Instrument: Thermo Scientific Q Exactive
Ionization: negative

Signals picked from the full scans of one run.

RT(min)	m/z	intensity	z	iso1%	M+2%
12.95	132.965	6.8e5	-	-	-
12.95	72.009	5.9e5	-	-	-
12.95	394.135	1.6e5	1	22	-
12.95	236.988	6.7e5	-	-	-
12.95	267.072	1.6e5	-	-	-
12.96	123.902	5.5e5	-	-	-
12.96	119.976	2.4e5	-	-	-
12.96	125.900	1.8e5	-	-	-
12.97	119.017	1.0e6	-	-	-
12.97	296.952	3.1e5	-	-	-
12.97	209.041	2.5e5	-	-	-
12.97	125.900	2.0e5	-	-	-
12.98	279.035	2.2e5	-	-	-
12.98	369.072	1.4e5	-	-	-
13.00	367.056	3.5e5	-	-	-
13.00	113.025	2.4e5	-	-	-
13.00	298.947	1.5e5	-	-	-
13.00	101.024	5.4e5	-	-	-
13.00	118.010	2.4e5	-	-	-
13.00	235.992	1.9e5	-	-	-
13.01	112.937	2.4e5	-	-	-
13.01	118.092	2.3e5	-	-	-
13.01	193.065	1.5e5	-	-	-
13.01	305.910	1.2e5	-	-	-
13.03	106.041	6.9e5	-	-	-
13.03	146.103	5.5e5	1	5	-
13.03	123.902	5.2e5	-	-	-
13.03	145.988	4.1e5	1	12	-
13.03	310.102	3.4e5	-	-	-
13.06	403.555	1.0e6	2	28	-
13.06	305.045	5.3e5	-	-	-
13.06	315.081	4.6e5	-	-	-
13.06	147.043	3.8e5	-	-	-
13.06	595.203	3.7e5	1	22	-
13.06	293.099	3.5e5	1	11	-
13.06	245.971	2.4e5	-	-	-
13.06	361.996	2.1e5	-	-	-
13.09	119.017	1.0e6	-	-	-
13.09	272.089	8.8e5	1	12	-
13.09	613.160	8.6e5	1	24	11
13.09	145.989	7.4e5	1	6	-
13.09	146.101	5.3e5	1	5	-
13.09	228.049	5.2e5	-	-	-
13.09	175.036	3.7e5	-	-	-
13.09	475.111	2.6e5	1	23	-
13.09	406.001	2.4e5	1	24	-
13.09	86.025	1.7e5	-	-	-
13.09	261.986	1.5e5	-	-	-
13.09	288.066	1.3e5	-	-	-
13.09	326.980	1.3e5	-	-	-
13.11	306.248	4.0e5	-	-	-
13.11	305.901	3.1e5	1	14	-
13.11	220.119	2.4e5	-	-	-
13.11	635.142	2.2e5	1	24	-
13.11	455.097	1.5e5	-	-	-
13.14	382.550	9.8e5	2	26	-
13.14	440.132	7.9e5	1	21	-
13.14	225.017	4.2e5	-	-	-
13.14	125.900	2.4e5	-	-	-
13.14	114.936	2.4e5	-	-	-
13.14	130.062	1.8e5	-	-	-
13.14	157.087	1.6e5	-	-	-
13.14	370.127	1.6e5	-	-	-
13.14	285.038	1.3e5	-	-	-
13.14	399.046	1.3e5	-	-	-
13.14	766.108	1.3e5	-	-	-
13.17	144.078	9.5e5	-	-	-
13.17	336.050	3.5e5	-	-	-
13.17	563.123	3.1e5	1	25	-
13.17	217.072	1.5e5	-	-	-
13.17	312.936	1.3e5	-	-	-
13.17	245.114	1.3e5	-	-	-
13.20	122.025	6.4e5	1	9	-
13.20	103.004	3.1e5	-	-	-
13.20	337.034	2.4e5	-	-	-
13.20	208.057	2.1e5	-	-	-
13.20	325.034	1.8e5	-	-	-
13.20	317.099	1.8e5	-	-	-
13.20	189.088	1.7e5	-	-	-
13.20	426.026	1.5e5	-	-	-
13.20	470.143	1.3e5	-	-	-
13.23	167.044	7.4e5	-	-	-
13.23	88.988	6.9e5	-	-	-
13.23	303.035	4.3e5	2	27	-
13.23	273.038	2.7e5	-	-	-
13.23	203.067	1.7e5	-	-	-
13.23	142.051	1.4e5	-	-	-
13.26	291.131	9.6e5	1	13	-
13.26	265.011	7.6e5	-	-	-
13.26	106.041	7.1e5	-	-	-
13.26	313.113	6.8e5	1	17	-
13.26	97.959	6.7e5	-	-	-
13.26	101.072	6.5e5	-	-	-
13.26	96.990	5.0e5	-	-	-
13.26	125.036	4.8e5	-	-	-
13.26	390.055	3.4e5	-	-	-
13.26	79.957	3.2e5	-	-	-
13.26	178.963	2.7e5	-	-	-
13.26	100.004	2.7e5	-	-	-
13.26	107.025	2.4e5	-	-	-
